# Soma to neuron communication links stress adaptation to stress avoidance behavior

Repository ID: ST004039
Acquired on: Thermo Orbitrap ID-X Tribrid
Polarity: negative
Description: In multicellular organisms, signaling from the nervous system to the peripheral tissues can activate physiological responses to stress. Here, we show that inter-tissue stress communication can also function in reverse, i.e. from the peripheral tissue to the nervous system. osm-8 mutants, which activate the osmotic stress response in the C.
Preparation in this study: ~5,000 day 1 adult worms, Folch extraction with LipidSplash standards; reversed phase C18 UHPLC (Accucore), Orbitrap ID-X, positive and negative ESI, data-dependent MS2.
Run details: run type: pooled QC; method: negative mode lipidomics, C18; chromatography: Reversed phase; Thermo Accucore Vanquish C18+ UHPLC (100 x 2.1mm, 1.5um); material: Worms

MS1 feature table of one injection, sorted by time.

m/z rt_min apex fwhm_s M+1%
376.169 8.93 5.3e4 40 -
853.534 8.93 5.2e4 11 -
722.476 8.95 2.6e5 11 55
253.181 8.95 5.2e4 87 -
750.528 8.98 2.6e5 8 50
870.547 8.98 9.2e4 6 -
577.286 8.98 5.5e4 53 -
862.560 8.98 5.5e4 8 -
779.486 9.01 8.3e4 12 -
671.465 9.01 8.0e4 6 -
808.513 9.03 3.5e5 9 58
784.512 9.03 1.7e5 9 45
709.481 9.03 1.3e5 9 -
804.517 9.03 5.0e4 9 -
746.497 9.06 2.3e5 11 45
451.218 9.06 6.5e4 122 -
325.275 9.06 5.3e4 78 -
660.461 9.08 3.9e5 9 44
807.517 9.08 2.8e5 9 -
764.523 9.08 1.0e5 27 -
447.187 9.08 6.0e4 30 -
409.332 9.08 5.0e4 53 -
721.481 9.11 2.5e5 11 -
908.562 9.11 1.9e5 11 49
758.534 9.11 7.3e4 6 -
321.192 9.11 5.3e4 47 -
551.271 9.13 5.1e4 104 -
408.348 9.16 1.5e5 8 -
790.538 9.18 2.1e5 8 42
896.562 9.18 1.2e5 11 59
434.211 9.18 6.3e4 178 -
274.101 9.18 5.5e4 29 -
742.502 9.21 1.2e5 12 -
388.205 9.21 5.9e4 227 -
290.133 9.21 5.6e4 40 -
301.093 9.21 5.5e4 30 -
411.384 9.23 3.0e5 14 28
705.473 9.23 1.7e5 9 -
341.124 9.23 5.7e4 120 -
543.281 9.23 5.6e4 73 -
965.536 9.26 2.2e5 8 63
768.518 9.26 2.1e5 8 46
771.517 9.26 2.0e5 9 68
402.221 9.26 5.6e4 12 -
499.327 9.26 4.7e4 61 -
730.502 9.28 6.4e4 17 -
796.512 9.28 5.9e4 8 -
415.161 9.28 4.9e4 30 -
735.496 9.31 3.2e5 9 -
459.260 9.31 1.5e5 436 -
407.314 9.31 1.1e5 8 -
632.511 9.31 7.6e4 6 -
425.363 9.31 7.4e4 23 -
314.010 9.31 6.5e4 30 -
474.242 9.31 5.2e4 59 -
615.520 9.34 1.1e5 6 -
645.497 9.34 1.1e5 6 -
972.593 9.34 1.0e5 8 -
637.254 9.34 8.4e4 8 -
742.538 9.34 5.7e4 11 -
371.134 9.34 5.5e4 34 -
469.280 9.34 4.8e4 21 -
691.551 9.36 7.6e4 6 -
409.296 9.36 5.3e4 107 -
603.339 9.36 5.1e4 11 -
822.528 9.39 8.7e4 11 -
383.244 9.39 8.0e4 120 -
383.207 9.39 7.5e4 411 -
353.160 9.39 6.1e4 224 -
545.333 9.39 5.0e4 27 -
762.507 9.41 3.5e5 9 57
555.384 9.41 2.8e5 8 39
643.515 9.41 2.0e5 8 40
396.348 9.41 1.5e5 6 -
920.562 9.41 8.1e4 11 -
297.207 9.41 8.1e4 100 -
311.114 9.41 6.3e4 139 -
284.122 9.41 5.0e4 49 -
461.312 9.41 4.9e4 9 -
693.473 9.44 3.7e5 11 47
834.528 9.44 1.4e5 8 -
389.290 9.44 5.2e4 17 -
697.480 9.46 1.3e5 11 -
427.343 9.46 5.4e4 94 -
724.492 9.49 4.1e5 9 51
485.457 9.49 3.8e5 8 39
745.502 9.49 1.3e5 6 -
659.466 9.51 9.8e4 9 -
752.522 9.51 9.3e4 11 -
865.523 9.51 8.7e4 6 -
762.564 9.51 7.8e4 6 -
810.528 9.54 1.7e5 9 41
648.461 9.56 2.8e5 8 36
946.577 9.56 2.7e5 24 57
442.390 9.56 1.7e5 8 -
791.486 9.56 1.5e5 6 59
566.479 9.56 1.1e5 8 -
367.285 9.56 9.2e4 186 -
587.307 9.56 5.6e4 35 -
373.259 9.56 4.8e4 59 -
366.337 9.59 2.4e5 8 -
740.523 9.59 9.9e4 9 -
381.373 9.59 7.9e4 44 -
780.517 9.59 6.5e4 6 -
784.512 9.59 5.8e4 9 -
453.358 9.59 5.0e4 38 -
577.323 9.59 5.0e4 23 -
772.512 9.61 3.3e5 11 45
734.497 9.61 8.3e4 8 -
629.536 9.64 1.4e5 6 -
471.332 9.64 6.1e4 62 -
485.348 9.64 4.7e4 35 -
792.518 9.67 3.5e5 9 46
761.580 9.67 2.3e5 9 45
685.481 9.67 8.1e4 11 -
335.171 9.67 6.4e4 32 -
559.349 9.67 5.9e4 53 -
643.515 9.69 1.6e5 9 -
760.512 9.69 1.5e5 9 59
739.540 9.72 4.5e5 8 -
764.544 9.72 4.2e5 11 46
795.517 9.72 1.3e5 8 -
358.195 9.72 7.0e4 318 -
788.544 9.72 5.0e4 8 -
289.993 9.72 4.9e4 20 -
884.562 9.74 1.2e5 11 44
257.212 9.74 5.3e4 40 -
935.581 9.74 5.2e4 9 -
735.496 9.77 1.2e5 11 -
806.533 9.77 8.9e4 11 -
507.244 9.77 5.7e4 53 -
587.343 9.77 4.9e4 24 -
752.523 9.82 2.1e5 11 41
878.591 9.82 1.6e5 11 64
922.578 9.82 1.4e5 20 59
755.486 9.82 7.7e4 9 -
589.286 9.82 5.5e4 69 -
764.523 9.84 1.7e5 11 49
796.549 9.84 5.2e4 12 -
321.192 9.84 4.8e4 35 -
700.324 9.89 1.4e5 17 29
972.593 9.92 1.6e5 12 56
740.523 9.92 6.3e4 12 -
867.584 9.92 6.1e4 8 -
437.239 9.92 5.8e4 62 -
465.234 9.92 4.8e4 27 -
828.575 9.95 3.6e5 11 45
739.479 9.95 1.8e5 8 62
371.135 9.95 5.2e4 18 -
497.384 9.95 4.9e4 12 -
790.560 9.97 3.5e5 9 39
897.548 9.97 1.2e5 9 46
686.476 10.00 2.6e5 9 -
788.523 10.00 1.7e5 8 46
473.274 10.00 9.4e4 35 -
559.276 10.00 5.1e4 110 -
810.528 10.02 1.5e5 9 -
750.506 10.02 1.3e5 11 -
730.502 10.02 1.2e5 8 -
884.562 10.02 9.1e4 11 -
447.187 10.02 6.1e4 38 -
766.538 10.05 2.3e5 11 43
818.495 10.05 1.9e5 8 57
761.580 10.05 1.3e5 9 36
723.496 10.05 1.1e5 14 -
314.010 10.05 7.0e4 58 -
327.108 10.05 6.5e4 34 -
439.379 10.05 6.0e4 49 -
685.481 10.05 5.6e4 11 -
527.250 10.05 5.0e4 15 -
733.502 10.07 1.5e5 9 -
1480.038 10.07 1.5e5 6 -
385.150 10.07 7.6e4 216 -
339.217 10.07 7.2e4 70 -
499.291 10.07 7.0e4 64 -
455.337 10.07 6.8e4 113 -
531.245 10.07 6.3e4 32 -
331.212 10.07 5.8e4 102 -
416.200 10.07 5.0e4 85 -
756.518 10.10 2.8e5 9 44
427.270 10.10 6.4e4 407 -
631.334 10.10 5.0e4 18 -
267.160 10.10 4.7e4 24 -
648.324 10.12 3.7e5 11 42
711.496 10.12 3.4e5 11 -
728.523 10.12 2.7e5 11 45
778.538 10.12 2.0e5 9 48
699.321 10.12 1.1e5 11 -
621.306 10.12 9.5e4 8 -
745.402 10.12 7.8e4 14 -
590.326 10.12 7.6e4 8 -
661.344 10.12 7.1e4 18 -
395.192 10.12 6.4e4 41 -
491.213 10.12 5.7e4 14 -
415.306 10.12 5.5e4 12 -
373.259 10.12 5.3e4 32 -
297.098 10.12 5.2e4 18 -
759.517 10.15 4.0e5 9 43
419.228 10.15 2.2e5 481 -
731.386 10.15 1.6e5 9 51
